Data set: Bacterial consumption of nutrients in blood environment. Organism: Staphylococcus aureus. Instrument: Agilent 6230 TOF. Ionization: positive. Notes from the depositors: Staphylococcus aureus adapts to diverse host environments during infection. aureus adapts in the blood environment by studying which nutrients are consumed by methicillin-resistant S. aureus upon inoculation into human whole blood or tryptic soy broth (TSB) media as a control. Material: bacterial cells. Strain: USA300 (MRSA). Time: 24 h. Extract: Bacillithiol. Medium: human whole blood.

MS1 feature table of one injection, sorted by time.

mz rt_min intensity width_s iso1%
177.148 2.71 1.3e4 115 -
300.269 2.71 1.0e4 12 -
295.216 2.71 9.8e3 39 -
149.116 2.72 1.8e4 92 -
230.120 2.72 8.6e3 9 -
466.337 2.76 1.6e4 44 -
1041.444 2.76 9.0e3 362 -
1128.493 2.76 8.7e3 267 -
523.053 2.77 2.7e4 10 -
225.099 2.77 1.5e4 6 -
474.038 2.77 1.4e4 6 -
142.100 2.77 1.3e4 12 -
245.116 2.77 1.2e4 5 -
876.119 2.77 1.0e4 5 -
636.083 2.77 1.0e4 8 -
292.069 2.77 1.0e4 8 -
208.084 2.77 9.2e3 4 -
745.103 2.77 8.4e3 7 -
227.113 2.77 8.0e3 7 -
501.070 2.79 5.3e4 8 14
773.080 2.79 4.2e4 8 21
626.084 2.79 3.0e4 8 21
398.038 2.79 2.5e4 10 -
751.097 2.79 1.8e4 7 -
189.036 2.79 1.5e4 16 -
746.046 2.79 1.3e4 8 -
539.027 2.79 1.2e4 9 -
599.052 2.79 1.0e4 7 -
143.050 2.79 1.0e4 7 -
1023.106 2.79 9.2e3 5 -
761.097 2.79 8.9e3 8 -
464.326 2.79 8.8e3 13 -
438.382 2.81 3.0e4 211 -
273.025 2.81 1.2e4 8 -
620.092 2.81 1.1e4 10 -
181.112 2.81 8.3e3 5 -
413.327 2.81 7.8e3 7 -
148.006 2.82 2.7e4 15 -
495.076 2.82 1.4e4 14 -
414.027 2.82 1.1e4 8 -
394.357 2.84 4.2e4 211 27
163.979 2.84 2.3e4 17 -
90.089 2.84 8.8e3 9 -
298.055 2.84 8.0e3 12 -
658.061 2.84 7.9e3 11 -
187.227 2.84 7.8e3 100 -
166.104 2.84 7.7e3 31 -
370.061 2.86 4.3e4 28 -
194.052 2.86 2.8e4 20 -
283.286 2.86 2.8e4 98 -
768.160 2.86 1.7e4 179 -
827.214 2.86 1.4e4 200 -
179.160 2.86 8.7e3 55 -
133.121 2.87 3.8e4 10 -
474.102 2.87 1.2e4 13 -
616.138 2.87 1.1e4 95 -
325.325 2.87 9.2e3 90 -
438.302 2.89 2.3e4 11 29
344.235 2.89 1.4e4 185 -
392.044 2.89 1.2e4 9 -
174.144 2.89 1.0e4 55 -
259.190 2.89 8.7e3 10 -
151.109 2.89 8.4e3 48 -
401.129 2.89 8.2e3 172 -
496.308 2.91 1.6e4 148 -
248.066 2.91 1.2e4 17 -
392.291 2.91 7.7e3 48 -
148.130 2.92 4.8e4 73 -
384.351 2.92 4.3e4 99 -
565.574 2.92 2.1e4 86 43
336.324 2.92 1.5e4 128 -
385.349 2.92 1.4e4 96 -
644.558 2.92 1.1e4 67 -
439.385 2.92 8.6e3 175 -
588.474 2.94 2.8e4 139 -
213.129 2.94 1.7e4 11 -
173.023 2.94 1.6e4 46 -
229.126 2.94 1.5e4 32 -
462.216 2.94 1.2e4 116 -
526.298 2.94 1.2e4 14 -
459.320 2.94 1.1e4 32 -
528.313 2.94 7.8e3 7 -
142.098 2.96 1.7e4 10 -
399.249 2.96 1.5e4 11 -
578.391 2.96 9.8e3 219 -
253.103 2.96 9.1e3 11 -
460.318 2.96 8.2e3 41 -
144.050 2.97 3.7e4 13 -
293.082 2.97 2.7e4 8 -
793.606 2.97 1.6e4 131 36
159.111 2.97 9.7e3 142 -
148.023 2.97 8.3e3 6 -
482.304 2.99 5.3e4 7 -
502.298 2.99 4.5e4 12 -
277.095 2.99 3.9e4 11 -
224.116 2.99 3.8e4 13 -
538.542 2.99 2.2e4 86 -
381.091 2.99 1.6e4 17 -
380.253 2.99 1.1e4 19 -
272.142 2.99 9.5e3 9 -
